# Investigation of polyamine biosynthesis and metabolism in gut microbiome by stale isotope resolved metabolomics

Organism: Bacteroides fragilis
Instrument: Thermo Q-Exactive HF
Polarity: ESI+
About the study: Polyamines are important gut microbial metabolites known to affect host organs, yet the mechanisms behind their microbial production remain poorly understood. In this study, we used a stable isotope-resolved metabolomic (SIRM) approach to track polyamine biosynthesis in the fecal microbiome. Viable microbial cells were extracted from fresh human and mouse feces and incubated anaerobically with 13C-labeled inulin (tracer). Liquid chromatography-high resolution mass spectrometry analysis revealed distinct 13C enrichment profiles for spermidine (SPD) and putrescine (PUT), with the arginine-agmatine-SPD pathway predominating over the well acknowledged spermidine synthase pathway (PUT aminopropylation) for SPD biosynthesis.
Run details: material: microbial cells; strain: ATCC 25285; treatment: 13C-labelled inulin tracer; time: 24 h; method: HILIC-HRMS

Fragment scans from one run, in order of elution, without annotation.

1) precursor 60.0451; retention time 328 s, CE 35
mz  I(rel)
53.1296  21
53.9557  19
55.7313  21
57.9246  19
60.0452  999

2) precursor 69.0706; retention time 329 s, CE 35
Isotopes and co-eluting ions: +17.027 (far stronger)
mz  I(rel)
54.1753  585
55.6889  533
57.7350  517
60.5193  537
62.5437  605
64.4766  488
65.2765  600
65.3219  999
65.3662  490
66.2032  455

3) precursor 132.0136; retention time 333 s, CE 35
mz  I(rel)
69.0704  11
86.0969  999
87.1003  18

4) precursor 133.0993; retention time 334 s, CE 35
mz  I(rel)
67.9898  26
70.9896  27
84.1004  22
86.0970  999
87.1003  181
100.9753  26
122.9971  23

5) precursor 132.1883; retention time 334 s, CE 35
mz  I(rel)
86.0970  999
87.1003  45

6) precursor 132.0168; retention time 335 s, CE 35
mz  I(rel)
86.0970  999
87.1003  16

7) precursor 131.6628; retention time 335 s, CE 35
mz  I(rel)
86.0970  999

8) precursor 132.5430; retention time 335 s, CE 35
mz  I(rel)
86.0970  999
87.1004  49

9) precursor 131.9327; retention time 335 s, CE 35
mz  I(rel)
86.0969  999
87.1003  16

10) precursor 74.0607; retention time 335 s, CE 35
mz  I(rel)
51.9664  22
56.0503  986
57.0343  323
57.2708  21
60.9165  24
65.7402  29
68.3952  22
68.4399  26
70.7765  25
74.0607  999

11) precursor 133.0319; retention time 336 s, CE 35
mz  I(rel)
84.0697  17
86.0970  999
87.1004  97
111.1254  16

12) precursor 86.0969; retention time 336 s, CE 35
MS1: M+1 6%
mz  I(rel)
53.0030  177
69.0706  195
71.0603  78
74.0508  79
74.0537  71
86.0970  999

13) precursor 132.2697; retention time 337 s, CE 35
mz  I(rel)
86.0970  999
87.1003  35

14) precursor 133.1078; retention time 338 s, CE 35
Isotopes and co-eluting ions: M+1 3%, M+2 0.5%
mz  I(rel)
69.0705  11
86.0970  999
87.1003  189

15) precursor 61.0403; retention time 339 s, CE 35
mz  I(rel)
55.6368  15
57.8539  15
58.7288  14
61.0404  999

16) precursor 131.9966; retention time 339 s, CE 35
mz  I(rel)
69.0706  12
86.0970  999
87.1003  10

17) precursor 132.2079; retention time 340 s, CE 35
mz  I(rel)
62.9406  11
62.9536  13
69.0707  13
70.9399  11
70.9901  13
73.9819  13
86.0970  999
87.1005  21
104.0080  11

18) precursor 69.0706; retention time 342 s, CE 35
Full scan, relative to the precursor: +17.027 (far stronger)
mz  I(rel)
51.4713  999
54.8759  952
62.3116  959
63.0840  810
65.4171  936

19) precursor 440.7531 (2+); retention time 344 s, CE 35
mz  I(rel)
70.0658  999
72.0814  366
86.0605  92
86.0969  576
104.0710  64
110.0714  129
116.0708  117
127.0867  936
128.0900  96
129.1019  70
132.1019  821
137.0459  99
141.1021  205
155.0815  813
156.0770  102
156.0845  73
169.0970  155
171.0762  107
173.0922  174
226.1184  114
255.1445  111
268.1281  91
272.1715  61
286.1390  251
297.1562  65
304.8668  91
312.1670  187
325.1506  131
329.1930  120
362.7082  420
363.2096  110
428.2611  149
556.3201  403
557.3227  134
627.3569  328
628.3580  68

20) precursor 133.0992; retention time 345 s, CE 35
mz  I(rel)
70.9885  37
70.9944  35
71.0396  29
86.0969  999
87.1003  188
87.9275  25

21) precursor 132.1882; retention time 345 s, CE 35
mz  I(rel)
69.0705  20
86.0970  999
87.1002  39

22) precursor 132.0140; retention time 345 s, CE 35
mz  I(rel)
69.0706  27
86.0969  999
87.1003  19

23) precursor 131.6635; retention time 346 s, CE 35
mz  I(rel)
69.0705  30
86.0969  999

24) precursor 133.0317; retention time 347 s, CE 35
mz  I(rel)
55.9559  15
69.0704  23
72.9283  14
73.8758  16
86.0969  999
87.1004  81
91.1023  16
123.0236  17
125.0699  16
125.8826  15

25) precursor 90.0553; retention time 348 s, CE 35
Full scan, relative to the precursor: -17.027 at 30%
mz  I(rel)
64.0746  169
70.8801  213
72.0450  999
72.0814  286

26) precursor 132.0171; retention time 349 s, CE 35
mz  I(rel)
69.0706  50
86.0969  999
87.0267  14
87.1004  16

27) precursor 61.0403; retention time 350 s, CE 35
mz  I(rel)
50.5965  25
54.2715  20
54.3686  26
56.3393  20
56.3496  21
57.4061  26
58.2031  23
58.3655  22
58.4380  20
58.4721  21
61.0404  999

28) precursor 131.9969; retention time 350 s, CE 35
mz  I(rel)
69.0706  53
86.0970  999
87.1003  23

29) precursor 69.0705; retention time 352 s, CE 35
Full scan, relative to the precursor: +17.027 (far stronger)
mz  I(rel)
53.0030  999
58.5111  273
58.8537  273
59.5255  266
60.6407  320
65.5380  328
65.6114  267

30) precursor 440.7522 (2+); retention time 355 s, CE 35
mz  I(rel)
70.0658  840
72.0814  355
86.0970  307
104.0709  65
110.0714  85
116.0706  94
127.0867  433
132.1020  489
137.0458  999
141.1021  236
150.0584  121
155.0815  372
156.0769  65
169.0970  125
173.0923  401
175.1190  86
203.3045  70
203.3156  57
226.1187  206
254.1491  65
255.1452  129
274.0917  71
286.1401  79
304.8782  100
312.1665  219
325.1511  53
329.1921  147
362.7088  356
363.2106  205
391.2199  88
428.2619  99
499.2993  89
556.3195  418
557.3211  106
627.3571  313
628.3607  85

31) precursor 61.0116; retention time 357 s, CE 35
mz  I(rel)
60.0452  999
60.0564  248
61.0114  759
61.0404  530

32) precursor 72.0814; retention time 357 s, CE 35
mz  I(rel)
52.4863  25
53.0393  36
54.2334  26
54.3151  25
55.0550  999
56.0503  51
56.2093  26
56.2568  26
56.2684  30
57.0581  303
58.2787  22
58.2885  22
58.3354  23
60.5315  23
60.5558  22
60.6011  27
60.6078  28
60.7416  27
62.7625  25
65.4738  24
72.0814  679

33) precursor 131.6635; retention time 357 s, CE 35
mz  I(rel)
69.0706  83
86.0970  999

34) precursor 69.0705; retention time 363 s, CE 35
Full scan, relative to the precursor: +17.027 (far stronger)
mz  I(rel)
53.0029  999
54.1034  510
54.3018  460
62.5917  478
63.7148  614
65.4417  553
65.4596  623
65.5092  466

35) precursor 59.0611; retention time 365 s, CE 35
mz  I(rel)
54.6635  29
59.0611  999

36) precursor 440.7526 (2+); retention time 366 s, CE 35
mz  I(rel)
64.9098  52
70.0658  664
72.0814  239
86.0606  52
86.0969  370
104.0710  183
110.0714  74
115.0868  56
116.0709  102
127.0866  293
129.1022  76
130.0501  83
132.1019  455
137.0458  999
141.1021  180
150.0582  72
155.0815  250
156.0765  72
169.0969  64
173.0924  235
206.8656  76
215.1133  54
226.1184  101
238.0718  75
255.1451  89
274.0912  85
312.1662  111
313.1696  58
329.1923  90
362.7083  285
363.2094  170
428.2618  98
556.3199  318
557.3250  61
627.3583  243
628.3603  92

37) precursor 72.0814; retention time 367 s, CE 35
mz  I(rel)
53.0393  33
55.0550  999
56.0502  68
56.0584  17
57.0580  310
65.3552  11
72.0814  670

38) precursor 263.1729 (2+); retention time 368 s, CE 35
mz  I(rel)
51.0216  47
60.3782  52
62.7168  52
62.7671  53
62.8053  66
65.1788  52
65.2962  48
67.8304  61
67.9915  54
70.0658  569
76.8181  47
84.0812  112
84.4437  59
86.0970  999
87.1003  141
116.0708  86
129.1022  186
130.0864  92
132.1021  89
137.2846  47
146.0269  88
147.1127  99
148.0602  52
157.1336  684
158.1372  55
171.4227  46
185.1284  57
216.1229  55
218.1495  57
219.1521  86
226.1551  78
244.1179  63
244.1654  546
246.0870  165
341.2180  379
342.2199  66

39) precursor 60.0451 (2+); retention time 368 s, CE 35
mz  I(rel)
52.2036  27
58.3978  27
60.0451  999
62.9991  25
68.1287  30
70.9325  27
71.0063  30
71.4193  25
77.1499  24
77.1720  24
84.0745  28
87.9339  26
91.2945  25

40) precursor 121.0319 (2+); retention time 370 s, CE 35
mz  I(rel)
56.2220  113
56.2373  107
56.2741  144
57.0342  370
57.3718  108
57.6638  116
58.2216  109
58.3234  128
60.6032  105
60.6848  120
62.2057  127
62.8751  149
64.4175  109
65.0063  560
65.3695  135
65.4400  122
70.7181  117
72.0814  294
74.0607  222
74.0791  382
76.9921  104
83.8795  112
84.4164  117
91.9304  124
92.0169  999
93.0705  150
96.5671  118
103.0546  233
105.4836  113
115.5097  117
150.9366  106
190.6612  109
200.6360  120
209.7213  122
